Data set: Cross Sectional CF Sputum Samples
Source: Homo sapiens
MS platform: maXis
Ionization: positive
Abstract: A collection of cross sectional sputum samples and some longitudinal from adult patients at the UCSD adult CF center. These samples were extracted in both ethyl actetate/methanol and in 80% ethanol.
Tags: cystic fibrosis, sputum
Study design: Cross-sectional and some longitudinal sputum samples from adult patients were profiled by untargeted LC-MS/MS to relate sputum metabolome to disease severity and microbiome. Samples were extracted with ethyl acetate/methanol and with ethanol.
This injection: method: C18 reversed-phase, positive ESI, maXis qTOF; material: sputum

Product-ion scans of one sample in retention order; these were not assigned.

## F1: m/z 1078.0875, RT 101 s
strong (>30%): 157.0846
medium (5-30%): 76.8954 92.0480 123.9432 141.8963 151.0079 158.0902 168.0011 334.9838 473.9255 485.0601 835.2032 945.0009 1003.9087

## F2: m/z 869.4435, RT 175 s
strong (>30%): 244.1301
medium (5-30%): 204.9126 310.1758 331.1600 454.2080 462.2357 467.2282 554.2747 625.9861 643.2123 714.8486 826.9274 827.6478 846.1074

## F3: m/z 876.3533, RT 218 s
strong (>30%): 316.1865 403.2184
medium (5-30%): 185.0903 241.9213 284.1376 317.1891 404.2196 555.2433 582.2484 583.2523 653.2087 697.2728 796.3440 797.3309

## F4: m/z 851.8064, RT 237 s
strong (>30%): 229.1551
medium (5-30%): 173.1282 230.1614 232.0982 358.1095 539.2930 632.7544 724.2344 808.0030 843.3641 843.7571 845.3223 850.0596 851.8032

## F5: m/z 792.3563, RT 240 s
strong (>30%): 229.1546
medium (5-30%): 129.1037 292.0972 357.2045 391.1682 541.2366 559.2429 560.2761 584.2488 585.2996 586.2955 659.2980 698.2480 743.3882

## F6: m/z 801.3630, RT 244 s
strong (>30%): 229.1547
medium (5-30%): 228.9981 229.1124 230.1572 279.1373 312.1732 328.2248 495.2876 543.2234 560.2312 653.8638 658.2868 699.2617 798.3191

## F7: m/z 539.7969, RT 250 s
strong (>30%): 263.1400
medium (5-30%): 117.9470 137.0789 143.1209 166.0897 249.1210 264.1451 297.1580 297.1920 325.1550 325.1812 409.2255 453.2472 534.7186

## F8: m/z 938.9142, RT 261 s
strong (>30%): 231.1688 441.3058 442.3065
medium (5-30%): 184.1507 212.1378 310.2163 441.3589 540.3737 583.2399 725.9418 767.2954 769.3176 771.3038 798.3312

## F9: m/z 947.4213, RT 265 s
strong (>30%): 441.3077 943.9951
medium (5-30%): 119.0897 173.1312 211.1411 231.1720 310.2180 442.3088 457.3015 472.2568 577.3007 728.4616 824.3354 945.5393

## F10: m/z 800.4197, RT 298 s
strong (>30%): 229.1547 230.1582
medium (5-30%): 141.8988 169.1368 229.1891 339.1539 373.1486 410.2345 458.2370 486.2328 650.3452 654.3540 682.3511 683.3469

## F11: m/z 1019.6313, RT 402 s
strong (>30%): 184.0735 496.3388 568.2599
medium (5-30%): 185.0791 186.9913 197.8268 199.1768 339.2911 373.1647 393.2663 497.3405 498.2522 498.4164 546.2672

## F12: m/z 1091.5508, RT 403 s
strong (>30%): 568.2581 569.2593 570.2769
medium (5-30%): 496.3340 497.3554 518.3191 526.2895 546.2753 546.3532 566.3150 568.3325 570.3508 571.3513 1091.5463

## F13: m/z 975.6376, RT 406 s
strong (>30%): 496.3387
medium (5-30%): 104.1074 184.0747 459.2341 478.3208 479.3291 497.3420 498.3452 518.3218
weak (<5%): 499.3405 518.3859

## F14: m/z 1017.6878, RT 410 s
strong (>30%): 184.0733 496.3380 522.3541
medium (5-30%): 104.1129 313.2633 478.3279 480.3131 496.4171 497.3434 498.3477 523.3604 544.3362 545.3464 1017.6940

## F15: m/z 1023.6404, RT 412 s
strong (>30%): 496.3394 502.2856 522.3519 544.3349 545.3395 546.2772
medium (5-30%): 104.1084 441.2489 485.2631 497.3445 503.2921 504.3001 518.3261 547.2803

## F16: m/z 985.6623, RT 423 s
strong (>30%): 522.3531 523.3620
medium (5-30%): 184.0744 374.1873 420.3102 441.3018 444.2340 464.2974 485.2524 522.0850 525.2730 545.3395 662.1304 922.0024

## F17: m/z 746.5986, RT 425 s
strong (>30%): 184.0729
medium (5-30%): 104.1061 120.9625 123.1152 164.0107 186.0763 300.9352 366.1363 485.2593 544.3214 559.1519 570.3478 604.5284 605.5417

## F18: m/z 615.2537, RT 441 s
strong (>30%): 337.1061
medium (5-30%): 104.1043 139.0598 146.9802 147.0164 165.0896 165.1662 241.0781 302.1511 319.2164 335.1260 335.1624 537.2546 555.2811

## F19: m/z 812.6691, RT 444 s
strong (>30%): 184.0734
medium (5-30%): 94.9040 126.0636 146.9748 169.2015 208.0003 270.9719 329.1772 431.0970 523.1930 540.7852 588.1312 605.0080 606.5590

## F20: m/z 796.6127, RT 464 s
strong (>30%): 184.0721
medium (5-30%): 69.0462 90.9754 91.0551 112.1205 195.0046 204.0882 294.1049 311.9625 358.1693 606.5583 735.5280 736.5472 793.0743

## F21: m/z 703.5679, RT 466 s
strong (>30%): 184.0731
medium (5-30%): 89.0615 140.0695 147.9989 172.0394 185.0773 193.1907 224.0199 239.2357 264.0262 279.2697 313.2807 339.2844 340.2838

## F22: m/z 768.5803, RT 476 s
strong (>30%): 184.0738
medium (5-30%): 135.0014 166.0845 185.0789 195.0040 339.2911 393.0062 563.5591 564.5470 577.5219 578.5254 579.5232 709.5114 766.5793

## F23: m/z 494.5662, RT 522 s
strong (>30%): 494.5636
medium (5-30%): 87.9782 134.9783 134.9991 152.0797 184.0724 210.0927 224.0079 238.9713 246.8904 311.2607 321.9388 376.2277 465.8672

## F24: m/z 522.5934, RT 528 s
strong (>30%): 77.8921 82.9471 109.1016 128.9500 137.0043 162.9584 181.0213 184.0669 193.0911 313.0096 337.2760 340.3533 520.2590 520.5720

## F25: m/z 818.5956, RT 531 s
strong (>30%): 184.0722
medium (5-30%): 82.0768 146.9846 185.0752 198.9804 208.0604 264.2637 266.9930 283.0240 297.1948 342.9510 631.5583 711.3770 816.6609

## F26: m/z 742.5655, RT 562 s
strong (>30%): 184.0734
medium (5-30%): 146.9812 164.0084 267.2631 601.5176 604.5268 605.5485 683.5016 742.5679
weak (<5%): 144.9508 185.0734 538.5333 542.5109 559.5003

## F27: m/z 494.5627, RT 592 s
strong (>30%): 494.5643
medium (5-30%): 102.0536 143.1040 157.0867 184.0695 184.8856 212.0331 242.2842 244.8578 256.2636 261.0078 270.3162 325.1171 439.3195

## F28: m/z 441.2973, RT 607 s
strong (>30%): 315.1557 441.2909
medium (5-30%): 123.1015 155.0829 158.9587 184.2020 189.0166 208.8902 240.1191 280.9032 283.1265 307.2164 316.1691 438.4957

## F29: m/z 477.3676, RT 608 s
strong (>30%): 82.0247 82.9418 85.1083 95.0880 125.0634 140.0695 181.2087 228.2306 233.0227 256.2650 271.1344 343.0434 381.3194 436.0722

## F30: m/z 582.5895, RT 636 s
strong (>30%): 281.2961 282.2801 299.3029
medium (5-30%): 80.9498 163.0093 184.8960 254.2441 283.2826 284.3024 300.3138 334.9438 384.1448 446.2304 520.5225
